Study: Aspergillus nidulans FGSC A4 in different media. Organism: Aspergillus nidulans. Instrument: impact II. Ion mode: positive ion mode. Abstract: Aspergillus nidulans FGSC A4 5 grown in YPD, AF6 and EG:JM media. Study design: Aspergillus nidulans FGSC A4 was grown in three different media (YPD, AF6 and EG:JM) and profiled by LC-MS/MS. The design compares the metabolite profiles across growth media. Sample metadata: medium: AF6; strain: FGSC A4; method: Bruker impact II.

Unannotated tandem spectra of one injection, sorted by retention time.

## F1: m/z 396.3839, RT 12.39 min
156.1337,8; 158.1492,100; 159.1525,11; 256.2614,43; 257.2648,8; 393.2104,4; 396.3843,31

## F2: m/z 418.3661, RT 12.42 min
116.0477,14; 156.1338,4; 172.1110,34; 173.1143,4; 184.1657,8; 229.9695,4; 239.9660,7; 241.9639,5; 357.1468,8; 414.3279,6; 415.2679,4; 415.3037,13; 416.3072,4; 418.3665,100

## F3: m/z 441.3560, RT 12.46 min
158.1489,5; 184.1650,2; 200.1973,2; 242.2089,6; 270.2408,8; 271.2442,1; 298.2726,1; 357.1462,3; 396.3842,6; 397.3878,1; 438.2410,2; 438.4678,2; 439.3397,1; 441.3564,100

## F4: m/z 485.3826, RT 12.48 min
302.2439,3; 318.2390,3; 399.1794,3; 481.5194,92; 482.5230,31; 483.3683,8; 483.5083,13; 485.3832,100

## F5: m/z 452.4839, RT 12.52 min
156.1334,1; 198.1815,2; 212.2337,5; 213.2376,1; 214.2133,1; 256.2610,6; 257.2649,1; 320.2544,1; 366.2610,1; 399.1804,1; 449.2008,2; 450.2057,1; 450.4685,4; 452.4841,100

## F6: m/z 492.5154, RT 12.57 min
239.2343,6; 254.2819,89; 255.2851,16; 256.2617,8; 268.2982,33; 269.3017,7; 488.3657,3; 489.3424,4; 489.3671,4; 492.5162,100

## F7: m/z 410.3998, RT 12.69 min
116.0478,3; 156.1335,10; 172.1112,10; 172.1651,100; 173.1687,9; 174.1443,5; 256.2614,5; 318.2394,5; 407.1894,4; 410.4001,16

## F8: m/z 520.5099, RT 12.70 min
268.2982,10; 282.2775,19; 283.2809,4; 284.2928,4; 291.1129,23; 292.1160,4; 347.1767,100; 348.1802,23; 403.2403,21; 404.2436,6; 481.2863,7; 517.3737,18; 518.3770,6

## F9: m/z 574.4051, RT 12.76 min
116.1021,17; 133.0805,19; 177.1081,20; 195.1178,12; 283.2617,13; 291.2306,18; 341.2656,13; 528.5126,18; 571.3486,11; 571.4207,100; 571.4675,16; 572.4258,44; 572.4681,20; 574.4046,25

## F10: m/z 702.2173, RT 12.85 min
133.0806,13; 177.1080,15; 223.0605,36; 266.9973,22; 281.0499,33; 291.2303,14; 341.0174,36; 341.2649,18; 355.0700,100; 356.0710,35; 357.0682,18; 359.0285,13; 371.1014,15; 429.0901,20

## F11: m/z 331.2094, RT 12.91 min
135.1115,1; 220.1281,1; 229.1020,2; 240.2666,4; 271.1511,1; 273.1317,1; 273.1667,1; 327.3801,2; 329.1555,1; 329.1931,11; 329.2297,4; 331.2085,100

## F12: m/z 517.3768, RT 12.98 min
220.1287,2; 266.2832,1; 268.2989,5; 280.2622,3; 282.2778,16; 283.2798,2; 347.1771,4; 513.4155,6; 514.4189,4; 515.3232,3; 515.3582,12; 515.3970,4; 515.4948,2; 517.3737,100

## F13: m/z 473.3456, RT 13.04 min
116.0478,1; 172.1110,13; 238.2501,1; 240.2656,6; 256.2607,1; 268.0221,1; 268.2979,3; 469.3878,3; 470.3923,2; 471.1081,3; 471.2956,2; 471.3312,11; 471.3653,3; 473.3469,100

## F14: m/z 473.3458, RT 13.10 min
172.1109,13; 173.1140,2; 238.2496,2; 240.2657,6; 268.2975,1; 270.2408,1; 286.0321,1; 469.3878,5; 470.3913,3; 471.1063,3; 471.2939,2; 471.3308,9; 471.3667,4; 473.3464,100

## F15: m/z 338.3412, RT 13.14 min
121.0963,29; 135.1114,42; 149.1269,29; 153.1221,64; 156.1330,27; 163.1438,28; 206.1115,34; 210.2178,37; 220.1271,48; 256.2602,29; 279.2297,42; 296.3287,100; 336.2497,68; 338.3407,31

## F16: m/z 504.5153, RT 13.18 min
239.2341,8; 256.2611,9; 266.2822,29; 267.2857,6; 268.2978,100; 269.3013,17; 504.5160,8

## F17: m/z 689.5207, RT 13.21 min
133.0807,2; 177.1077,3; 318.2402,2; 366.2614,2; 399.2118,2; 526.2349,7; 561.4006,7; 562.4045,3; 605.4258,2; 606.4290,2; 685.4402,3; 686.4437,3; 687.4595,2; 689.5217,100

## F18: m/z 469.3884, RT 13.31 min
116.0476,1; 133.0807,1; 172.1110,12; 173.1138,1; 177.1083,1; 218.0279,1; 268.0241,1; 270.2406,4; 283.1740,1; 466.4994,2; 466.5366,2; 467.3725,2; 467.5020,1; 469.3879,100

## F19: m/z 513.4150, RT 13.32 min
133.0803,2; 177.1073,1; 268.2972,2; 269.3005,4; 270.3056,3; 271.3085,1; 341.3044,1; 509.5460,11; 510.4141,2; 510.5504,4; 511.3631,1; 511.4013,3; 511.4659,4; 513.4150,100

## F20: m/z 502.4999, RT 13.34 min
239.2340,8; 256.2611,9; 264.2666,5; 266.2823,25; 267.2856,5; 268.2978,100; 269.3013,10

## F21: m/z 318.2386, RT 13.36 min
183.1697,5; 226.2142,9; 228.2287,5; 255.1556,6; 274.0651,4; 292.0747,7; 294.0721,4; 302.0694,10; 304.0685,7; 315.1772,100; 315.2138,7; 316.1807,19; 316.2148,4; 318.2385,20

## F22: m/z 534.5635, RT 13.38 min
268.2979,3; 296.3299,35; 297.3331,8; 531.3895,100; 532.3931,34; 534.5636,57

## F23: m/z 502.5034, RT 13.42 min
239.2341,8; 256.2613,10; 264.2667,5; 266.2823,33; 267.2857,6; 268.2979,100; 269.3014,9

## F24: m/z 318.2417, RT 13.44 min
170.0058,5; 226.2134,6; 255.1545,9; 255.2287,7; 274.0637,6; 276.0621,4; 292.0726,10; 302.0695,19; 304.0671,9; 314.2820,5; 315.1767,100; 315.2129,12; 316.1795,12; 318.2388,19

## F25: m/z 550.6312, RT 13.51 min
266.2820,2; 268.2981,17; 269.3008,3; 313.1791,2; 506.5319,49; 507.5355,17; 508.5381,2; 546.4088,4; 547.3820,9; 548.3829,3; 548.4310,2; 550.6312,100

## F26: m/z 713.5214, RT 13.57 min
172.1100,1; 227.1966,5; 228.2003,3; 358.9796,13; 359.9806,2; 360.9775,6; 415.0429,15; 416.0471,3; 417.0408,10; 418.0427,2; 419.0372,2; 709.5039,1; 711.4331,21; 713.5214,100

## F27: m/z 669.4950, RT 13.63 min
227.1968,2; 228.2002,2; 283.2619,1; 311.2929,10; 312.2961,3; 399.2117,1; 665.4303,2; 665.4725,2; 666.4346,2; 666.6414,2; 667.4064,33; 667.5529,2; 667.6484,1; 669.4948,100

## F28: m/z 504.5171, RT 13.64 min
239.2341,9; 256.2610,12; 266.2822,53; 267.2856,11; 268.2978,100; 269.3014,18; 501.3781,7; 504.5158,17

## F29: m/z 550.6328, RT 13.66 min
133.0807,1; 194.1112,1; 264.2682,1; 266.2816,3; 268.2984,5; 313.1787,2; 504.5148,2; 506.5313,14; 507.5347,4; 546.4079,5; 547.3805,11; 548.3835,3; 548.5216,1; 550.6312,100

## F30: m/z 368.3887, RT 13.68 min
194.1104,2; 200.1969,2; 256.2611,33; 257.2643,6; 280.1495,1; 283.2618,8; 319.2429,2; 320.2549,15; 321.2587,5; 324.3252,9; 324.3616,2; 325.3275,2; 366.2607,2; 368.3887,100
